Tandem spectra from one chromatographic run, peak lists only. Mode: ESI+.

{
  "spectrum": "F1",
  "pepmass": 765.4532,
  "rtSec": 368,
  "masses": [133.085, 177.112, 102.066, 124.080, 232.127, 155.101, 144.078, 129.101, 763.902, 221.134],
  "heights": [100, 55, 50, 39, 36, 31, 29, 21, 19, 19]
}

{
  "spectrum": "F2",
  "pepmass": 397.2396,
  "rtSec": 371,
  "masses": [341.237, 182.984, 245.867, 290.880, 239.832, 288.925, 183.005, 307.977, 288.969, 201.045],
  "heights": [100, 77, 70, 70, 70, 69, 68, 63, 62, 60]
}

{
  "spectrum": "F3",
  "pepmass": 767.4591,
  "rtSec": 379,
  "masses": [133.084, 166.089, 177.113, 188.103, 190.118, 210.114, 146.094, 129.102, 151.059, 144.076],
  "heights": [100, 45, 40, 40, 40, 38, 35, 31, 30, 30]
}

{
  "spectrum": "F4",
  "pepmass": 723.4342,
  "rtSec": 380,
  "masses": [166.090, 133.085, 177.110, 124.080, 188.102, 144.077, 168.103, 102.067, 190.120, 146.094],
  "heights": [100, 94, 89, 74, 58, 50, 47, 40, 37, 33]
}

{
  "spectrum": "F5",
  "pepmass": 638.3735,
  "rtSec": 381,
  "masses": [133.086, 177.112, 102.067, 144.076, 124.080, 166.089, 146.093, 168.108, 232.132, 174.072],
  "heights": [100, 90, 61, 57, 45, 40, 38, 27, 22, 20]
}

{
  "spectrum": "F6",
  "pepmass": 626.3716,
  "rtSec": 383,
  "masses": [623.031, 133.085, 177.111, 624.031, 102.066, 124.079, 155.098, 144.076, 166.088, 146.093],
  "heights": [100, 58, 42, 38, 23, 21, 16, 14, 14, 14]
}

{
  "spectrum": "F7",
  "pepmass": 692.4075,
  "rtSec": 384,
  "masses": [133.086, 146.093, 177.109, 144.076, 221.137, 102.067, 124.079, 188.101, 166.088, 232.131],
  "heights": [100, 57, 54, 53, 49, 46, 36, 31, 28, 28]
}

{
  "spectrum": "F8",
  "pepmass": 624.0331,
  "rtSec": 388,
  "masses": [622.029, 540.004, 477.987, 558.016, 393.969, 475.992, 624.033, 455.987, 415.971],
  "heights": [100, 12, 5, 3, 3, 3, 3, 3, 2]
}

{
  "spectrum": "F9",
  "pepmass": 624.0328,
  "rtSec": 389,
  "masses": [622.029, 540.005, 477.990, 558.014, 393.970, 475.993, 624.032, 413.977, 455.985],
  "heights": [100, 13, 6, 4, 3, 2, 2, 2, 2]
}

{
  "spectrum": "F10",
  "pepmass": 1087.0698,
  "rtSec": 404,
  "masses": [120.080, 129.103, 716.436, 1047.098, 889.526, 772.987, 997.090, 439.232, 228.131, 1047.642],
  "heights": [100, 72, 44, 37, 36, 36, 33, 31, 30, 29]
}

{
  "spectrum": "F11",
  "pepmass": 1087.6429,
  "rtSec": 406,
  "masses": [823.514, 120.081, 129.101, 1047.592, 996.588, 1047.112, 136.076, 1038.598, 216.094, 772.981],
  "heights": [100, 87, 77, 58, 56, 54, 54, 50, 50, 47]
}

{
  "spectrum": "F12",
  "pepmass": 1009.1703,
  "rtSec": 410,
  "masses": [120.080, 129.102, 630.419, 716.445, 216.095, 824.002, 772.993, 823.514, 259.106, 716.932],
  "heights": [100, 63, 40, 37, 37, 35, 34, 33, 32, 29]
}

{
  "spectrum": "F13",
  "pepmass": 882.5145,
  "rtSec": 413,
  "masses": [120.080, 129.102, 216.098, 716.442, 824.009, 716.951, 823.516, 259.106, 201.123, 573.877],
  "heights": [100, 73, 53, 41, 35, 30, 27, 24, 24, 24]
}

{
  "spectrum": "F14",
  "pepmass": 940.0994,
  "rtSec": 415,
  "masses": [120.081, 129.102, 716.440, 259.109, 823.507, 630.421, 889.020, 216.098, 159.077, 173.124],
  "heights": [100, 89, 51, 45, 44, 35, 32, 31, 29, 28]
}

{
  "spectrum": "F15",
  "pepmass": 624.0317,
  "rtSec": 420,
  "masses": [622.029, 540.004, 477.989, 558.016, 624.031, 475.994, 393.971, 455.986],
  "heights": [100, 12, 5, 4, 3, 3, 3, 3]
}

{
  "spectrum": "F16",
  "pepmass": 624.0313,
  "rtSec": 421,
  "masses": [622.028, 540.006, 558.015, 477.989, 624.030, 455.986, 393.971, 475.990],
  "heights": [100, 12, 5, 5, 3, 3, 3, 2]
}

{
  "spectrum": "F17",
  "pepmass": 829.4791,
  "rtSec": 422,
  "masses": [120.079, 129.100, 630.415, 716.946, 216.095, 231.102, 136.074, 259.107, 277.114, 621.038],
  "heights": [100, 88, 58, 50, 44, 44, 43, 42, 37, 35]
}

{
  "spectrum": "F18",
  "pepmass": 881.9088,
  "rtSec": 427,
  "masses": [120.080, 216.095, 129.100, 716.949, 772.982, 187.143, 823.992, 356.149, 716.439, 823.504],
  "heights": [100, 72, 67, 49, 41, 39, 38, 38, 36, 35]
}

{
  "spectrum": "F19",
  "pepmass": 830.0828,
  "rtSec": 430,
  "masses": [120.080, 129.102, 716.932, 716.444, 159.115, 199.109, 243.137, 372.165, 622.004, 215.137],
  "heights": [100, 76, 39, 32, 29, 27, 27, 27, 26, 26]
}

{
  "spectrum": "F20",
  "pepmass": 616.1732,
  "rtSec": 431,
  "masses": [616.175, 557.164, 558.163, 614.171, 477.993, 555.170, 498.137, 320.836, 332.715, 550.829],
  "heights": [100, 51, 16, 16, 9, 7, 7, 5, 4, 4]
}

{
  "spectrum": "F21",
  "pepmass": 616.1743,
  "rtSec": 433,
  "masses": [616.173, 557.158, 558.164, 614.178, 498.153, 497.143, 614.241, 555.171, 329.199, 559.161],
  "heights": [100, 36, 20, 7, 4, 4, 3, 3, 3, 3]
}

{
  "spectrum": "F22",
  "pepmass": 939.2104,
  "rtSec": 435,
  "masses": [120.082, 129.102, 716.453, 104.055, 173.126, 889.527, 197.126, 840.362, 440.214, 259.106],
  "heights": [100, 71, 45, 44, 41, 39, 38, 35, 31, 31]
}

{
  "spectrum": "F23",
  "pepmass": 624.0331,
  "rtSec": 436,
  "masses": [622.028, 540.006, 558.018, 477.989, 393.972, 624.032, 475.992, 413.975, 455.988],
  "heights": [100, 12, 5, 4, 3, 3, 3, 2, 2]
}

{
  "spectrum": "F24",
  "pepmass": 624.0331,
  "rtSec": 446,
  "masses": [622.029, 540.006, 477.990, 558.013, 393.969, 475.995, 455.987, 413.977],
  "heights": [100, 11, 5, 4, 4, 3, 2, 2]
}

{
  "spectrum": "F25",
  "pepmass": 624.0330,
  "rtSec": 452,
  "masses": [622.029, 540.005, 477.989, 558.015, 455.985, 475.992, 393.970, 624.034, 415.970, 541.007],
  "heights": [100, 12, 4, 4, 4, 3, 3, 2, 2, 2]
}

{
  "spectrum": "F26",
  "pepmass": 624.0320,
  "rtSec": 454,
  "masses": [622.029, 540.006, 558.016, 477.989, 393.971, 455.985, 475.994, 541.008, 624.033, 415.973],
  "heights": [100, 12, 5, 4, 3, 3, 3, 2, 2, 2]
}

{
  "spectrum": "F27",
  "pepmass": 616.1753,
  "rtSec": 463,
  "masses": [616.179, 557.164, 558.157, 614.184, 543.046, 423.666, 555.178, 439.784, 167.947, 490.492],
  "heights": [100, 43, 32, 26, 21, 18, 18, 17, 16, 16]
}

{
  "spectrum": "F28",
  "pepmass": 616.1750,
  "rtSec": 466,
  "masses": [616.172, 557.157, 614.193, 540.022, 558.168, 335.002, 434.143, 557.805, 424.858, 556.096],
  "heights": [100, 41, 29, 23, 20, 14, 14, 14, 13, 13]
}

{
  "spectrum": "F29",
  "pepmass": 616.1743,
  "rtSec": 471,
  "masses": [616.168, 557.162, 215.940, 353.695, 477.005, 394.965, 189.047, 433.728, 498.145, 523.901],
  "heights": [100, 21, 13, 12, 11, 11, 10, 10, 10, 10]
}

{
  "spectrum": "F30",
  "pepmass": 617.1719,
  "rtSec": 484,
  "masses": [540.001, 617.173, 393.970, 557.160, 477.987, 558.014, 475.994, 250.918, 559.178, 391.971],
  "heights": [100, 84, 82, 75, 59, 48, 38, 35, 32, 32]
}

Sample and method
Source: Homo sapiens
Instrument: maXis
Preparation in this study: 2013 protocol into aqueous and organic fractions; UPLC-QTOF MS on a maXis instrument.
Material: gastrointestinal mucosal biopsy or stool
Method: aqueous extract, maXis
Dataset: Human dataset
Repository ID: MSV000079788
